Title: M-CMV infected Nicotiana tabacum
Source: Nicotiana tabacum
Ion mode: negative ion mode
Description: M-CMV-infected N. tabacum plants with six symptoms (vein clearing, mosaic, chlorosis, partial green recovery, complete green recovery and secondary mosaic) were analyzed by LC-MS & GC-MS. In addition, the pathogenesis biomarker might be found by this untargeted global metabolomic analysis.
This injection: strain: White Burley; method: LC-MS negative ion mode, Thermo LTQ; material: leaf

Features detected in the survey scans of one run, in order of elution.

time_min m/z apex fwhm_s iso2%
5.81 205.2 3.2e3 3 -
5.81 891.0 2.8e3 7 -
5.81 495.5 2.6e3 13 -
5.81 314.4 2.6e3 5 -
5.81 837.9 2.5e3 5 -
5.81 323.5 2.0e3 10 -
5.81 697.7 1.8e3 16 -
5.81 478.6 1.8e3 3 -
5.81 382.9 1.6e3 4 -
5.81 754.5 1.5e3 5 -
5.81 221.3 1.4e3 15 -
5.81 999.8 1.4e3 4 -
5.82 430.0 4.5e3 4 -
5.82 780.5 3.7e3 11 -
5.82 613.3 3.6e3 4 -
5.82 537.5 3.6e3 8 -
5.82 888.1 3.4e3 2 -
5.82 681.6 3.2e3 4 -
5.82 674.8 3.0e3 4 -
5.82 683.9 2.6e3 9 -
5.82 146.1 2.6e3 15 -
5.82 349.4 2.5e3 4 -
5.82 976.8 2.3e3 3 -
5.82 485.4 2.2e3 4 -
5.82 484.5 2.1e3 3 -
5.82 980.6 1.9e3 4 -
5.82 970.6 1.5e3 7 -
5.82 851.6 1.5e3 4 -
5.83 369.5 4.1e3 2 -
5.83 152.2 3.0e3 5 -
5.83 755.0 2.9e3 3 -
5.83 729.8 2.7e3 5 -
5.83 361.5 2.6e3 5 -
5.83 407.5 2.4e3 7 -
5.83 479.5 2.2e3 2 -
5.83 897.6 1.9e3 5 -
5.83 585.7 1.9e3 7 -
5.84 788.9 4.7e3 4 -
5.84 742.9 4.5e3 5 -
5.84 433.9 4.5e3 4 -
